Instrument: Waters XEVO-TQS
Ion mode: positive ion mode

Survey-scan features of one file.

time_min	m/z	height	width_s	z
4.99	686.883	2.8e7	10	-
5.03	331.555	3.8e7	37	-
5.03	326.754	3.3e7	58	-
5.03	715.238	3.0e7	8	-
5.05	513.737	3.5e7	26	-
5.05	362.666	3.1e7	7	-
5.10	240.202	3.1e7	7	-
5.14	714.470	3.0e7	25	-
5.16	686.627	3.2e7	22	-
5.16	834.290	2.9e7	9	-
5.18	686.755	3.0e7	29	-
5.18	834.418	2.8e7	13	-
5.20	535.949	3.1e7	19	-
5.20	760.555	3.0e7	34	-
5.25	240.202	3.0e7	16	-
5.27	734.120	3.5e7	32	-
5.29	327.202	3.3e7	101	-
5.33	760.811	3.4e7	30	-
5.33	327.266	3.3e7	11	-
5.39	686.627	3.2e7	39	-
5.41	715.174	3.3e7	86	-
5.41	535.885	2.8e7	16	-
5.43	513.737	3.5e7	14	-
5.46	760.747	3.2e7	11	-
5.48	760.875	2.9e7	9	-
5.50	362.666	2.8e7	11	-
5.52	536.077	2.9e7	15	-
5.54	686.691	3.1e7	24	-
5.56	535.949	2.9e7	29	-
5.62	686.883	3.1e7	22	-
5.69	760.555	3.1e7	13	-
5.79	686.947	3.0e7	6	-
5.79	714.470	2.9e7	19	-
5.81	834.290	3.2e7	43	-
5.85	240.202	3.1e7	18	-
5.86	535.885	3.0e7	8	-
5.88	240.330	3.0e7	26	-
5.88	240.010	2.9e7	13	-
5.96	686.691	3.2e7	8	-
5.98	760.875	3.0e7	21	-
6.04	760.683	3.0e7	14	-
6.04	536.077	2.9e7	7	-
6.05	694.436	3.4e7	48	-
6.05	327.266	3.1e7	54	-
6.07	240.202	3.2e7	18	-
6.07	535.821	3.1e7	10	-
6.09	686.819	3.1e7	16	-
6.09	487.685	3.0e7	18	-
6.11	686.755	3.2e7	22	-
6.11	536.013	3.1e7	27	-
6.11	760.619	3.0e7	15	-
6.13	714.470	3.0e7	15	-
6.26	326.754	3.4e7	54	-
6.26	686.627	3.1e7	7	-
6.28	334.692	3.6e7	139	-
6.28	535.821	2.8e7	6	-
6.30	714.534	3.4e7	113	-
6.30	240.330	3.1e7	14	-
6.34	535.949	3.0e7	32	-
6.40	687.011	3.1e7	22	-
6.42	513.737	3.8e7	11	-
6.42	834.290	3.3e7	37	-
6.42	760.747	2.9e7	8	-
6.44	760.811	3.2e7	30	-
6.44	760.555	3.1e7	56	-
6.47	536.077	3.3e7	17	-
6.47	535.885	3.1e7	16	-
6.49	686.883	3.3e7	43	-
6.51	686.627	3.4e7	63	-
6.53	709.221	3.2e7	23	-
6.55	694.436	3.3e7	9	-
6.57	331.555	3.3e7	7	-
6.59	715.174	3.0e7	13	-
6.61	686.947	2.9e7	14	-
6.64	714.470	3.2e7	24	-
6.64	535.949	3.0e7	8	-
6.68	686.819	3.1e7	26	-
6.68	536.013	3.1e7	23	-
6.70	712.422	3.2e7	22	-
6.72	331.555	3.7e7	10	-
6.72	686.691	3.1e7	53	-
6.76	515.850	3.0e7	8	-
6.78	326.754	3.0e7	5	-
6.80	612.377	3.2e7	25	-
6.82	760.683	3.0e7	37	-
6.84	760.747	3.1e7	24	-
6.87	760.619	2.9e7	15	-
6.93	535.885	3.2e7	24	-
6.99	760.619	2.9e7	15	-
7.03	760.555	3.1e7	15	-
7.06	714.470	3.2e7	14	-
7.18	715.238	3.1e7	15	-
7.20	834.354	3.0e7	15	-
7.24	240.202	2.9e7	15	-
7.27	686.819	3.0e7	29	-
7.29	327.202	3.4e7	46	-
7.33	535.821	2.9e7	21	-
7.35	487.685	3.0e7	49	-
7.37	715.174	3.0e7	46	-
7.39	709.221	3.1e7	7	-
7.39	686.755	3.0e7	16	-
7.41	686.691	3.2e7	61	-
7.46	240.202	3.4e7	66	-
7.46	240.074	3.1e7	22	-
7.48	240.010	2.9e7	7	-
7.48	536.077	2.9e7	15	-
7.52	734.120	3.7e7	46	-
7.56	331.555	3.6e7	14	-
7.58	687.075	3.0e7	14	-
7.60	686.883	2.9e7	8	-
7.71	686.627	3.5e7	75	-
7.71	834.354	3.2e7	11	-
7.71	760.811	3.1e7	13	-
7.73	714.470	3.2e7	18	-
7.75	760.619	3.0e7	8	-
7.77	513.737	3.6e7	63	-
7.77	686.819	3.2e7	16	-
7.83	686.755	3.1e7	17	-
7.83	686.883	3.0e7	8	-
7.94	760.811	2.9e7	6	-
7.98	612.377	3.5e7	151	-
7.98	709.221	3.3e7	11	-
7.98	535.885	3.0e7	9	-
8.07	240.266	3.5e7	31	-
8.07	240.138	3.3e7	17	-
8.09	714.470	2.9e7	11	-
8.13	715.238	2.9e7	8	-
8.13	362.666	2.9e7	8	-
8.15	760.939	2.9e7	9	-
8.17	760.555	3.1e7	15	-
8.17	535.885	3.0e7	16	-
8.22	327.202	3.6e7	75	-
8.28	536.013	3.2e7	23	-
8.30	694.436	3.3e7	29	-
8.34	834.354	3.4e7	10	-
8.34	686.819	3.0e7	21	-
8.38	760.555	3.3e7	48	-
8.40	760.875	2.9e7	9	-
8.45	834.290	3.4e7	107	-
8.49	240.266	3.2e7	11	-
8.49	535.949	3.0e7	17	-
8.49	240.138	2.9e7	8	-
8.51	686.563	3.7e7	320	-
8.57	487.685	3.2e7	26	-
8.57	712.422	3.1e7	13	-
8.57	760.683	2.9e7	10	-
8.61	694.436	3.1e7	9	-
8.62	513.737	3.6e7	35	-
8.64	709.221	3.5e7	29	-
8.70	760.619	3.1e7	42	-
8.72	714.470	3.3e7	27	-
8.78	240.266	3.2e7	27	-
8.78	240.330	3.1e7	9	-
8.82	712.422	3.2e7	17	-
8.82	834.354	3.1e7	27	-
8.89	612.441	2.8e7	16	-
8.99	686.627	3.1e7	17	-
9.02	734.056	3.9e7	280	-
9.10	513.737	3.3e7	6	-
9.12	536.077	3.0e7	10	-
9.14	686.755	3.1e7	43	-
9.18	834.290	3.4e7	10	-
9.18	535.885	3.4e7	14	-
9.23	715.238	3.0e7	8	-
9.25	686.819	3.1e7	40	-
9.31	240.202	3.2e7	21	-
9.31	240.394	2.9e7	11	-
9.35	327.266	3.1e7	25	-
9.37	535.885	2.9e7	22	-
9.41	709.221	3.5e7	9	-
9.41	240.138	3.0e7	16	-
9.42	327.202	3.4e7	17	-
9.42	734.120	3.3e7	17	-
9.42	712.422	3.0e7	19	-
9.42	240.074	3.0e7	22	-
9.44	612.441	3.1e7	8	-
9.46	240.266	3.0e7	21	-
9.48	760.619	3.1e7	9	-
9.52	535.949	3.4e7	48	-
9.54	714.470	3.2e7	26	-
9.60	715.238	3.3e7	7	-
9.60	834.418	3.0e7	9	-
9.65	331.555	3.5e7	39	-
9.75	536.077	3.1e7	25	-
9.75	536.013	3.1e7	6	-
9.75	760.939	2.9e7	10	-
9.77	760.747	3.0e7	27	-
9.79	760.619	3.0e7	11	-
